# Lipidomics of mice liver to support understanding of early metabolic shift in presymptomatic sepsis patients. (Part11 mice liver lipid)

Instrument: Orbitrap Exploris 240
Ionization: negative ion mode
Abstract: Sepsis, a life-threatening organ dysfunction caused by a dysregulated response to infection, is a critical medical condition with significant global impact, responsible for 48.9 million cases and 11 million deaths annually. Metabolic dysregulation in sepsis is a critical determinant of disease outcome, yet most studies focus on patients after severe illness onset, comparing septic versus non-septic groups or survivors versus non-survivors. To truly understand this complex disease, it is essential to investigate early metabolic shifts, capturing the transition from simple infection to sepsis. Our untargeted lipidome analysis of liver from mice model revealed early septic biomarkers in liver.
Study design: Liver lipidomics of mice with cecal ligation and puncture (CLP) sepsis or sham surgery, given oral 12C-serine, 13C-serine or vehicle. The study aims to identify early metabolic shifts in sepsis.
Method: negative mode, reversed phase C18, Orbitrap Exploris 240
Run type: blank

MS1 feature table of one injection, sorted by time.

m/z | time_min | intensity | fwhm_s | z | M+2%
589.834 | 5.39 | 2.7e4 | 5 | - | -
241.946 | 5.39 | 2.6e4 | 5 | - | -
813.174 | 5.41 | 6.5e4 | 5 | 1 | 48
824.069 | 5.41 | 2.7e4 | 3 | - | -
718.787 | 5.42 | 3.6e4 | 20 | - | -
616.223 | 5.42 | 3.1e4 | 16 | - | -
619.786 | 5.42 | 2.8e4 | 34 | - | -
358.860 | 5.42 | 2.6e4 | 23 | - | -
562.817 | 5.44 | 3.1e4 | 23 | - | -
433.871 | 5.44 | 3.1e4 | 42 | - | -
371.901 | 5.47 | 3.2e4 | 61 | - | -
622.791 | 5.49 | 3.2e4 | 3 | - | -
706.760 | 5.49 | 3.0e4 | 35 | - | -
222.028 | 5.50 | 3.5e4 | 20 | - | -
716.777 | 5.52 | 2.6e4 | 15 | - | -
859.108 | 5.53 | 4.3e4 | 5 | 1 | 59
744.139 | 5.54 | 3.8e4 | 5 | 1 | -
326.904 | 5.54 | 2.6e4 | 39 | - | -
690.778 | 5.54 | 2.6e4 | 11 | - | -
743.139 | 5.55 | 4.2e4 | 6 | - | -
336.930 | 5.56 | 2.7e4 | 82 | - | -
790.782 | 5.58 | 3.3e4 | 18 | - | -
362.940 | 5.59 | 3.1e4 | 7 | - | -
650.798 | 5.60 | 3.0e4 | 6 | - | -
630.805 | 5.62 | 3.0e4 | 63 | - | -
864.723 | 5.63 | 3.2e4 | 12 | - | -
424.843 | 5.63 | 2.9e4 | 55 | - | -
598.854 | 5.63 | 2.6e4 | 13 | - | -
452.863 | 5.66 | 3.1e4 | 13 | - | -
352.854 | 5.67 | 6.3e4 | 4 | - | -
246.965 | 5.67 | 3.9e4 | 11 | - | -
227.796 | 5.67 | 3.6e4 | 6 | - | -
608.331 | 5.67 | 3.3e4 | 66 | - | -
227.894 | 5.67 | 2.9e4 | 16 | - | -
349.944 | 5.68 | 3.5e4 | 17 | - | -
231.871 | 5.68 | 2.9e4 | 20 | - | -
758.765 | 5.70 | 3.2e4 | 22 | - | -
618.783 | 5.70 | 3.1e4 | 15 | - | -
441.892 | 5.71 | 2.9e4 | 21 | - | -
260.983 | 5.71 | 2.8e4 | 37 | - | -
764.781 | 5.74 | 3.4e4 | 74 | - | -
391.887 | 5.74 | 2.8e4 | 17 | - | -
702.808 | 5.76 | 4.4e4 | 13 | - | -
619.786 | 5.77 | 3.6e4 | 16 | - | -
361.889 | 5.78 | 4.2e4 | 5 | - | -
310.859 | 5.78 | 2.7e4 | 69 | - | -
216.937 | 5.79 | 3.1e4 | 98 | - | -
217.850 | 5.79 | 2.8e4 | 71 | - | -
233.155 | 5.79 | 2.6e4 | 7 | - | -
593.853 | 5.80 | 2.9e4 | 10 | - | -
362.942 | 5.80 | 2.8e4 | 5 | - | -
526.848 | 5.81 | 2.7e4 | 10 | - | -
564.829 | 5.82 | 3.3e4 | 53 | - | -
842.732 | 5.82 | 2.8e4 | 11 | - | -
421.841 | 5.85 | 3.1e4 | 7 | - | -
427.858 | 5.85 | 2.9e4 | 81 | - | -
227.495 | 5.85 | 2.6e4 | 42 | - | -
222.811 | 5.86 | 3.0e4 | 19 | - | -
676.801 | 5.86 | 2.6e4 | 9 | - | -
318.852 | 5.88 | 3.4e4 | 43 | - | -
284.950 | 5.89 | 3.1e4 | 14 | - | -
525.866 | 5.90 | 3.5e4 | 57 | - | -
718.786 | 5.91 | 3.1e4 | 22 | - | -
374.846 | 5.91 | 2.8e4 | 22 | - | -
322.845 | 5.91 | 2.6e4 | 15 | - | -
246.965 | 5.91 | 2.6e4 | 13 | - | -
352.855 | 5.92 | 3.1e4 | 9 | - | -
557.816 | 5.93 | 3.7e4 | 21 | - | -
341.913 | 5.93 | 3.5e4 | 59 | - | -
220.814 | 5.95 | 7.4e4 | 30 | - | -
743.139 | 5.96 | 4.5e4 | 5 | 1 | 40
684.827 | 5.96 | 3.3e4 | 79 | - | -
650.799 | 5.96 | 3.2e4 | 17 | - | -
362.934 | 5.97 | 5.3e4 | 21 | - | -
789.146 | 5.97 | 3.1e4 | 6 | 1 | -
859.108 | 5.98 | 4.3e4 | 5 | 1 | -
388.874 | 5.98 | 3.0e4 | 7 | - | -
348.928 | 5.98 | 2.6e4 | 17 | - | -
203.978 | 5.99 | 4.2e4 | 10 | - | -
582.818 | 6.00 | 3.7e4 | 3 | - | -
344.885 | 6.00 | 3.0e4 | 43 | - | -
324.943 | 6.01 | 3.2e4 | 12 | - | -
452.863 | 6.01 | 2.9e4 | 38 | - | -
310.905 | 6.01 | 2.8e4 | 12 | - | -
706.759 | 6.01 | 2.7e4 | 20 | - | -
562.817 | 6.01 | 2.7e4 | 14 | - | -
440.828 | 6.01 | 2.7e4 | 19 | - | -
728.812 | 6.02 | 3.4e4 | 32 | - | -
260.983 | 6.02 | 2.9e4 | 13 | - | -
535.288 | 6.02 | 2.6e4 | 7 | - | -
590.834 | 6.03 | 4.0e4 | 24 | - | -
690.778 | 6.03 | 3.1e4 | 24 | - | -
630.805 | 6.05 | 2.6e4 | 9 | - | -
225.002 | 6.06 | 3.3e4 | 26 | - | -
473.852 | 6.06 | 3.1e4 | 10 | - | -
526.849 | 6.06 | 2.6e4 | 6 | - | -
780.761 | 6.07 | 3.5e4 | 13 | - | -
374.846 | 6.07 | 3.0e4 | 18 | - | -
231.871 | 6.07 | 2.8e4 | 5 | - | -
302.899 | 6.08 | 3.4e4 | 71 | - | -
